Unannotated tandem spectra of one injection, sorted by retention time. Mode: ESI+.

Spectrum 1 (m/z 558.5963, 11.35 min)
	158.9800  100%
	216.9441  87%
	298.9459  59%
	357.1793  54%
	361.2372  57%
	394.8105  56%
	460.3747  57%
	555.5273  67%
	556.5275  57%
	556.6133  59%

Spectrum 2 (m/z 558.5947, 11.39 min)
	109.1201  34%
	181.1133  32%
	216.9461  41%
	226.9772  100%
	471.4590  36%
	487.4759  52%
	516.5596  41%
	555.0532  32%
	555.4933  37%
	556.4318  34%

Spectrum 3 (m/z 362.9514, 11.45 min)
	90.9857  14%
	158.9793  74%
	226.9748  14%
	233.1467  24%
	293.1942  13%
	360.2293  20%
	360.3036  13%
	361.2019  29%
	361.2696  67%
	361.3077  100%

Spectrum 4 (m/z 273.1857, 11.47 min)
	97.0753  84%
	129.0804  73%
	145.0816  73%
	145.9868  80%
	147.1314  96%
	170.1173  70%
	175.1252  71%
	184.1118  95%
	204.2020  100%
	214.7859  70%

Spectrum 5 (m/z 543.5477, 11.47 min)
	154.8895  27%
	193.1008  34%
	389.3425  35%
	457.4163  34%
	485.2620  37%
	485.3344  29%
	540.4197  48%
	541.3859  41%
	541.4718  28%
	541.5483  100%

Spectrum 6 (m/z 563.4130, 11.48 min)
	145.1295  7%
	158.9799  11%
	226.9750  100%
	237.1358  7%
	282.3434  8%
	309.1953  9%
	501.4637  7%
	561.3945  19%
	561.4278  12%
	561.4858  12%

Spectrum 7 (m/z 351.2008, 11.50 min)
	125.0307  32%
	141.1029  27%
	149.0352  29%
	165.0616  29%
	205.2043  29%
	207.1650  37%
	223.1117  34%
	287.2276  31%
	348.2138  27%
	349.2149  100%

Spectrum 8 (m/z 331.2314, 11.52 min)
	185.1393  54%
	201.0906  84%
	206.2234  55%
	220.8991  70%
	235.0679  52%
	244.1942  63%
	255.1862  54%
	261.1539  100%
	299.1660  52%
	329.2270  60%

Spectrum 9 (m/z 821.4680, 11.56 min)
	157.1087  6%
	158.9810  5%
	161.0911  5%
	161.1225  9%
	163.1393  8%
	685.5073  100%
	686.5079  44%
	687.5075  12%
	688.4982  6%
	817.7416  5%

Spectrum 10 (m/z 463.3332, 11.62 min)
	181.0978  42%
	249.2069  48%
	377.2596  40%
	389.2958  46%
	403.3589  57%
	430.9360  48%
	461.3193  70%
	461.3249  100%
	461.3605  79%
	461.4076  67%

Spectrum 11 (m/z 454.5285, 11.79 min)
	226.2740  68%
	227.2747  20%
	230.2695  29%
	240.2890  13%
	254.3079  100%
	255.3116  19%
	258.3054  25%
	282.3441  17%
	436.5274  35%
	437.5290  19%

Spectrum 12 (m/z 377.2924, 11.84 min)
	68.9160  40%
	125.0383  38%
	175.0416  38%
	208.1381  38%
	216.1802  39%
	221.1485  44%
	263.1933  53%
	320.2260  35%
	375.2080  35%
	375.2706  100%

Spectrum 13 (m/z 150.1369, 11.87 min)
	86.8805  29%
	105.0690  27%
	106.0715  27%
	119.0700  27%
	120.0935  33%
	121.0902  29%
	133.0872  49%
	134.1076  47%
	135.1143  100%
	148.1188  23%

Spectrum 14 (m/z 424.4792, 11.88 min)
	136.0705  45%
	137.1080  46%
	139.0517  43%
	159.1651  45%
	172.1852  100%
	186.2086  50%
	198.1271  42%
	231.0845  42%
	253.1176  53%
	265.1613  48%

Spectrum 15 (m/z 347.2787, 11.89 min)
	105.0814  66%
	164.8373  68%
	184.1392  66%
	261.2153  73%
	266.0501  63%
	277.1701  99%
	291.1791  100%
	292.1806  68%
	303.2112  68%
	303.2631  65%

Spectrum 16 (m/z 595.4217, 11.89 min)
	254.3066  97%
	265.1224  81%
	282.3362  92%
	389.3062  69%
	462.2953  78%
	463.3658  86%
	529.4517  89%
	592.4786  100%
	593.4021  79%
	593.5391  97%

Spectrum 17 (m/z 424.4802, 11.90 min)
	123.0516  33%
	153.0696  22%
	172.1852  100%
	195.1183  20%
	196.1177  19%
	206.1780  20%
	287.1194  22%
	296.3544  25%
	342.2846  20%
	405.2125  22%

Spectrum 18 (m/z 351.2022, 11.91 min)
	123.0539  45%
	158.9792  40%
	159.1273  50%
	216.9501  39%
	217.1113  46%
	222.8503  49%
	237.1349  43%
	275.2083  41%
	333.2053  55%
	349.2160  100%

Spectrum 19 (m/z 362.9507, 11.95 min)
	90.9871  12%
	158.9777  60%
	226.9706  26%
	238.9718  14%
	291.1772  15%
	303.2205  15%
	361.2006  17%
	361.2630  100%
	361.3031  98%
	361.3410  12%

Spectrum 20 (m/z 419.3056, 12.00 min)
	142.0765  39%
	169.0606  36%
	200.1037  34%
	205.1299  37%
	249.2015  48%
	293.1568  56%
	329.2235  35%
	376.2671  39%
	401.3327  43%
	417.3237  100%

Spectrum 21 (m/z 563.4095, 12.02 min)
	158.9772  27%
	226.9705  100%
	282.3466  16%
	331.2503  8%
	471.4541  11%
	560.6505  8%
	561.3863  13%
	561.4099  17%
	561.4581  17%
	561.5164  10%

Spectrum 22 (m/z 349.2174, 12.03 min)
	109.0846  32%
	263.1931  28%
	277.1622  39%
	287.1453  25%
	289.1286  30%
	291.1902  33%
	293.1600  30%
	293.1850  29%
	337.2276  27%
	347.2419  100%

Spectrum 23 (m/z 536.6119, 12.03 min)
	163.0856  98%
	233.1395  70%
	256.2864  94%
	257.2942  72%
	495.3037  66%
	516.4044  63%
	533.3983  65%
	533.4387  70%
	534.6074  100%
	534.6511  65%

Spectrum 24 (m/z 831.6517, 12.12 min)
	142.0000  13%
	158.9781  13%
	226.9681  21%
	362.9487  23%
	420.9269  15%
	494.6036  16%
	522.6409  34%
	523.6360  22%
	560.4556  13%
	831.6599  100%

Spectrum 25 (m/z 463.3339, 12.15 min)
	221.1345  14%
	279.1430  16%
	307.8883  15%
	361.2031  13%
	401.3399  17%
	460.4366  13%
	461.2474  17%
	461.3294  29%
	461.3984  35%
	463.3349  100%

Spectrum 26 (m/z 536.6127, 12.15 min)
	166.1033  65%
	167.0899  51%
	256.2817  100%
	282.2968  83%
	284.3199  83%
	424.4846  95%
	496.3163  93%
	533.3701  77%
	534.4258  65%
	534.6390  99%

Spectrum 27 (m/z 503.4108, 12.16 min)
	345.2714  33%
	417.2968  33%
	442.3818  39%
	443.3894  31%
	485.4360  37%
	487.3764  32%
	500.5613  38%
	501.3804  35%
	501.4338  100%
	501.5032  42%

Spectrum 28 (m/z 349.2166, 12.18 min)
	90.0472  41%
	97.0752  40%
	123.0482  43%
	124.0951  43%
	236.1295  42%
	291.1447  54%
	329.1797  43%
	347.2142  46%
	347.2736  51%
	349.2151  100%

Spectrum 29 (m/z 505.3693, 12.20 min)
	153.0646  15%
	268.3199  14%
	371.1858  10%
	404.2813  10%
	415.4229  11%
	447.2779  20%
	498.6678  10%
	503.3699  24%
	503.4233  32%
	505.3746  100%

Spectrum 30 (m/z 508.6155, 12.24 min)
	181.0956  8%
	254.3029  13%
	464.5567  29%
	465.5629  18%
	492.5509  14%
	505.3832  16%
	505.5617  20%
	506.3812  14%
	506.5647  10%
	508.6216  100%

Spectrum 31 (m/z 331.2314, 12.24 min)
	119.1020  14%
	123.0883  11%
	137.1046  11%
	167.1207  11%
	221.1315  11%
	315.2098  11%
	329.1767  13%
	329.2183  15%
	329.2436  11%
	331.2347  100%

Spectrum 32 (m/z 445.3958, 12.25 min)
	181.0956  34%
	331.1896  22%
	387.2438  36%
	400.3133  24%
	443.2465  30%
	443.2853  43%
	443.3273  26%
	443.3544  35%
	443.3834  28%
	445.4003  100%

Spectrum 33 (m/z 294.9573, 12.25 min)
	90.9859  41%
	123.0508  36%
	150.0837  27%
	158.9760  100%
	226.9721  32%
	235.1458  27%
	247.1814  24%
	256.2825  25%
	293.1640  37%
	293.1963  58%

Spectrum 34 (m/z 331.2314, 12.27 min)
	95.0911  94%
	107.0935  92%
	119.0890  69%
	163.1663  100%
	165.0686  90%
	249.1632  65%
	252.7863  100%
	284.2644  84%
	289.1784  90%
	329.2131  69%

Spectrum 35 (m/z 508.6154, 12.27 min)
	163.0850  22%
	254.3040  37%
	255.3166  27%
	464.5541  100%
	465.5548  28%
	492.5580  39%
	505.3778  48%
	505.5629  22%
	506.3832  28%
	506.5642  21%

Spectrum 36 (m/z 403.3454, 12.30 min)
	151.1317  71%
	179.0896  71%
	197.1015  67%
	230.1035  71%
	249.1727  100%
	315.1806  90%
	331.2323  73%
	345.1938  70%
	359.2275  75%
	401.3128  97%

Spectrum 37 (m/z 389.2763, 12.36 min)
	107.0957  53%
	114.0989  58%
	179.0054  72%
	221.0993  51%
	241.8843  55%
	249.1321  55%
	287.0503  60%
	341.2191  56%
	387.2653  100%
	387.3199  89%

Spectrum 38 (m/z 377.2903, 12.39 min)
	177.0924  50%
	179.0837  64%
	207.1508  43%
	261.1301  48%
	275.1968  47%
	291.1590  67%
	302.1772  45%
	319.2436  49%
	375.2046  78%
	375.2716  100%

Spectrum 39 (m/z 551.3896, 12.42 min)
	181.1079  57%
	254.3075  62%
	268.3159  68%
	270.3363  72%
	281.0191  59%
	282.3392  90%
	324.3544  70%
	479.3343  58%
	492.5915  100%
	548.3804  69%

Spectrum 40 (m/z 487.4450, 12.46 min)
	137.0654  36%
	216.9423  40%
	221.0966  42%
	226.9701  56%
	230.9472  28%
	277.1994  31%
	471.3541  40%
	485.3192  32%
	485.3621  36%
	485.4308  100%

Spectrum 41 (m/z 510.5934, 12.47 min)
	123.0865  73%
	158.9734  77%
	254.3060  72%
	268.3216  58%
	276.9566  45%
	387.3586  58%
	464.5664  66%
	491.3715  61%
	507.3708  100%
	508.3788  86%

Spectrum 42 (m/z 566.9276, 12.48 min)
	158.9768  29%
	226.9707  100%
	227.9739  10%
	263.1866  6%
	284.3127  13%
	466.5697  6%
	563.4216  7%
	564.4305  11%
	565.3535  7%
	565.3918  13%

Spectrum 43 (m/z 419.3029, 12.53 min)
	232.1226  46%
	247.1855  57%
	301.1235  42%
	305.2495  45%
	331.2217  49%
	361.3029  44%
	417.2496  44%
	417.2952  100%
	417.3058  74%
	417.3284  92%

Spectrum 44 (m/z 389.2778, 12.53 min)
	123.0878  60%
	179.0077  66%
	189.0034  66%
	206.1859  70%
	253.1355  100%
	287.1758  63%
	289.1998  65%
	321.1925  65%
	341.2293  95%
	387.2731  90%

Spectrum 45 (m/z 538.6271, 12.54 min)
	256.2847  40%
	282.3412  44%
	284.3172  49%
	339.1458  32%
	353.2180  32%
	479.3241  30%
	495.3081  55%
	496.3073  29%
	536.4046  34%
	536.6269  100%

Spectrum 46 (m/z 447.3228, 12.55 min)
	151.0834  32%
	158.9779  31%
	193.9849  30%
	235.1499  36%
	347.2592  30%
	385.2685  34%
	389.2889  38%
	445.2641  32%
	445.2987  46%
	445.3688  100%

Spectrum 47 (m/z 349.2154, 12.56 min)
	137.1495  48%
	169.0957  48%
	181.0990  53%
	193.0972  45%
	235.1548  85%
	237.1347  49%
	239.8646  49%
	251.1539  49%
	347.2165  96%
	347.2878  100%

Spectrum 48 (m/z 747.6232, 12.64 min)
	226.9683  100%
	271.0006  33%
	294.2418  34%
	349.2271  30%
	378.9439  29%
	461.3230  29%
	522.6437  34%
	744.8973  51%
	745.6146  44%
	746.1110  32%

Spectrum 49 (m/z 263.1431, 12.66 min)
	111.0519  51%
	122.0687  49%
	172.1248  48%
	181.0082  51%
	183.8445  40%
	188.1525  42%
	201.2036  44%
	219.8750  100%
	229.8645  45%
	235.1380  39%

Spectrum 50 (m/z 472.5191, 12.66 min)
	98.0806  41%
	106.1323  43%
	116.0627  62%
	172.1293  100%
	174.1243  65%
	204.1349  41%
	287.1358  44%
	385.3409  45%
	427.3358  54%
	470.4138  54%

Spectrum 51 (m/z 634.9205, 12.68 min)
	158.9773  19%
	226.9683  100%
	227.9716  8%
	325.0840  7%
	362.9559  14%
	367.2376  7%
	393.3095  6%
	503.3932  10%
	598.9495  6%
	632.4290  6%

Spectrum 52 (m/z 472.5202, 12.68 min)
	135.0156  13%
	158.9757  18%
	172.1269  42%
	274.1890  13%
	310.0702  16%
	333.1980  13%
	411.2817  12%
	469.3759  19%
	470.4264  16%
	472.5256  100%

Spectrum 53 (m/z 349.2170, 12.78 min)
	121.1159  37%
	123.0844  37%
	134.0412  31%
	193.0952  31%
	219.1084  29%
	249.1344  36%
	261.1580  31%
	291.1751  40%
	330.2748  31%
	347.2270  100%

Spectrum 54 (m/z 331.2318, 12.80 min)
	121.0743  12%
	125.1043  14%
	129.0872  17%
	150.1035  12%
	213.1886  12%
	217.0919  13%
	234.0480  12%
	255.2507  12%
	268.2792  11%
	331.2303  100%

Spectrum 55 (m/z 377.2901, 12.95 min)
	151.0536  37%
	153.0835  32%
	158.9782  26%
	235.1485  29%
	243.0768  45%
	267.1361  29%
	287.1840  32%
	303.1974  28%
	375.2066  53%
	375.2640  100%

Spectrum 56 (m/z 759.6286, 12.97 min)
	226.9637  25%
	249.1231  23%
	335.2105  14%
	417.2978  14%
	522.6343  19%
	756.6590  15%
	757.0916  21%
	757.5303  17%
	757.7042  32%
	759.6264  100%

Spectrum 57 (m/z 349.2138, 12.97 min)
	109.1097  100%
	124.0911  100%
	191.0770  90%
	193.0952  76%
	217.0567  76%
	249.1564  86%
	263.2203  82%
	275.2089  76%
	291.1852  76%
	347.2248  86%

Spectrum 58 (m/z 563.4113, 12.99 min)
	158.9747  27%
	226.9675  100%
	282.3351  8%
	285.3182  6%
	561.3306  6%
	561.3960  14%
	561.4459  10%
	561.4575  9%
	561.4913  7%
	563.4099  55%

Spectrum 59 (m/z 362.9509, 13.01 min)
	158.9741  100%
	207.1120  13%
	226.9649  24%
	284.3274  13%
	305.2294  16%
	307.2380  13%
	360.2792  18%
	361.1846  14%
	361.2529  52%
	361.2933  72%

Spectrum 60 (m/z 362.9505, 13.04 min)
	90.9845  16%
	158.9743  95%
	166.1035  18%
	226.9670  59%
	303.2528  17%
	361.1891  44%
	361.2029  16%
	361.2197  21%
	361.2562  60%
	361.2947  100%

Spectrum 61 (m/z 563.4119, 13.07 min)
	158.9742  19%
	226.9656  100%
	230.9432  7%
	284.3140  7%
	560.5201  8%
	561.2975  7%
	561.3757  16%
	561.3936  18%
	561.4517  17%
	563.4131  45%

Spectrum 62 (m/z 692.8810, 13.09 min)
	112.1220  17%
	137.1399  17%
	185.1246  25%
	210.1364  16%
	216.9325  20%
	218.9347  16%
	226.9667  100%
	352.9168  16%
	362.9560  24%
	420.9162  21%

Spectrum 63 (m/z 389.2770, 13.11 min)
	154.0677  9%
	208.0785  9%
	292.8242  9%
	314.3013  9%
	329.2967  9%
	341.2173  9%
	373.2429  10%
	387.2518  17%
	387.3108  11%
	389.2770  100%

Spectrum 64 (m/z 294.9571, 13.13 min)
	86.9565  14%
	90.9846  17%
	109.0327  9%
	147.0941  11%
	158.9737  100%
	160.1348  10%
	224.0802  12%
	226.1228  10%
	226.9646  19%
	293.1546  19%

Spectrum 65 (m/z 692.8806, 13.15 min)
	158.9745  73%
	198.9705  34%
	216.9377  60%
	226.9655  100%
	226.9947  61%
	284.9385  48%
	352.9235  95%
	362.9492  64%
	430.9386  40%
	625.4025  50%

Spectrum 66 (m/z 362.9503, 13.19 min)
	90.9817  27%
	90.9975  10%
	120.0883  11%
	128.0828  10%
	158.9722  100%
	175.0479  12%
	226.9681  41%
	227.1026  11%
	291.2493  11%
	361.2460  17%

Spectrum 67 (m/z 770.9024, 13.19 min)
	158.9730  20%
	226.9662  100%
	227.9683  8%
	263.1427  15%
	294.9576  20%
	362.9503  70%
	363.9550  10%
	430.9439  62%
	498.9247  18%
	566.9225  12%

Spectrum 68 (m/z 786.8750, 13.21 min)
	158.9757  70%
	226.9620  78%
	242.9408  100%
	277.1042  50%
	278.1968  66%
	281.1846  50%
	387.0542  54%
	444.8798  51%
	446.9185  55%
	522.6331  66%

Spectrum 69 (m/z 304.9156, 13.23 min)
	109.1138  45%
	160.9039  42%
	166.9100  33%
	199.1382  29%
	208.8774  32%
	212.2480  30%
	213.2496  29%
	230.9765  30%
	232.0667  32%
	303.1951  100%

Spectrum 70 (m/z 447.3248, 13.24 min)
	137.0723  28%
	166.0701  28%
	213.9711  24%
	214.9271  26%
	239.0839  23%
	269.1340  31%
	395.1867  26%
	405.2529  25%
	445.3558  46%
	447.3207  100%

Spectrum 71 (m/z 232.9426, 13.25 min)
	104.9597  26%
	117.9237  25%
	134.9668  25%
	140.9279  71%
	153.8701  27%
	158.9390  100%
	160.9180  25%
	160.9443  37%
	176.9473  41%
	207.1091  28%

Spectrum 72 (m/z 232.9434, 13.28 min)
	104.9625  35%
	112.9265  34%
	121.0414  34%
	124.0113  36%
	130.9414  60%
	140.9276  77%
	158.9355  100%
	168.9269  37%
	194.9583  34%
	230.9250  33%

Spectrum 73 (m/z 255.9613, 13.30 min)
	158.9365  100%
	172.0795  42%
	186.9354  83%
	188.9194  37%
	198.9528  63%
	201.9342  36%
	214.9337  50%
	225.1511  35%
	232.9418  56%
	250.9599  37%

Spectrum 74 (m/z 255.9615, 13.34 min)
	97.0131  31%
	124.9485  33%
	132.0941  39%
	140.9226  69%
	158.9356  100%
	176.1108  37%
	182.9836  39%
	183.9226  53%
	194.9583  51%
	220.8824  32%

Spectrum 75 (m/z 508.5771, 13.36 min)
	205.0918  21%
	212.0422  20%
	216.9277  21%
	245.0295  18%
	251.1397  19%
	311.1509  20%
	335.9872  19%
	360.3397  19%
	404.4239  21%
	508.5772  100%

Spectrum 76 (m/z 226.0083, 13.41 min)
	97.9763  48%
	100.9377  44%
	126.9744  46%
	128.9583  74%
	138.9737  100%
	162.9123  48%
	175.0023  44%
	195.9629  44%
	203.9474  45%
	205.9164  57%

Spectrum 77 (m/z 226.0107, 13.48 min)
	98.9669  51%
	104.9616  56%
	105.9416  55%
	120.9604  100%
	128.9741  51%
	148.9717  49%
	154.9683  53%
	156.9868  94%
	159.9409  62%
	164.9971  57%

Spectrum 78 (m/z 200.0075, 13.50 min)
	116.9810  44%
	119.0699  35%
	122.9549  34%
	132.9763  31%
	138.9700  100%
	140.9626  65%
	158.9830  31%
	162.9835  31%
	169.9529  34%
	180.0018  32%

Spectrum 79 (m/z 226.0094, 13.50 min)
	119.9555  37%
	120.9601  57%
	122.9761  38%
	126.9742  31%
	138.9721  100%
	139.0157  34%
	156.9819  41%
	172.8951  33%
	181.0635  34%
	200.9596  32%

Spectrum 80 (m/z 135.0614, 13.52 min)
	106.9684  39%
	116.9392  47%
	120.0842  41%
	120.9494  40%
	121.0956  100%
	122.0992  34%

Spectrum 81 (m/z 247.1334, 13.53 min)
	112.0167  60%
	118.9439  76%
	135.0621  67%
	143.9590  75%
	157.9434  77%
	157.9835  53%
	175.0005  53%
	185.9328  100%
	191.1226  61%
	201.9484  68%

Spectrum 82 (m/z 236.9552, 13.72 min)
	124.0135  94%
	136.9310  100%
	143.9566  41%
	144.9925  45%
	150.9729  55%
	151.9724  52%
	192.8933  44%
	197.0427  48%
	212.9736  68%
	234.9623  43%

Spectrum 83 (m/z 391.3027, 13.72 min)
	131.0894  47%
	149.0308  100%
	151.0903  42%
	198.9107  64%
	229.9523  49%
	234.9837  43%
	259.9948  53%
	308.2401  38%
	308.8240  37%
	347.9529  37%

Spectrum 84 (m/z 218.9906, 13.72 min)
	113.0174  33%
	134.9501  34%
	136.9267  29%
	144.0593  26%
	154.9447  32%
	156.9869  100%
	157.9784  28%
	168.9373  27%
	172.9579  28%
	195.9378  30%

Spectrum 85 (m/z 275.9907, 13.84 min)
	113.9759  50%
	131.9808  44%
	135.1056  50%
	136.9348  51%
	164.0423  50%
	165.9081  47%
	194.9416  47%
	216.9553  100%
	231.9363  46%
	234.9660  74%

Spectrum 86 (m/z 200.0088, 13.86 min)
	96.9472  52%
	106.9992  52%
	120.9598  100%
	122.9556  52%
	138.9689  74%
	140.9675  52%
	156.9842  47%
	158.9657  36%
	174.9906  46%
	176.9904  71%

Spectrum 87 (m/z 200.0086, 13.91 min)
	101.9549  49%
	107.0013  46%
	120.9638  66%
	138.9608  47%
	140.9677  84%
	156.9749  63%
	156.9809  42%
	174.9841  100%
	176.9806  42%
	193.9563  42%

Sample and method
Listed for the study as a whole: Acropora, Porites
Mass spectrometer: maXis
Study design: Coral holobionts on remote reef islands were sampled along transects across the interface with competing algae or other corals. Samples A to E run from coral, through the interaction zone, into the competitor. The study tests how self versus non-self interactions change the coral metabolome.
Sample: material: coral or algae tissue disc; transect sample: E; method: maXis qTOF positive mode; setting: Malden island; extract: 70% methanol
Title: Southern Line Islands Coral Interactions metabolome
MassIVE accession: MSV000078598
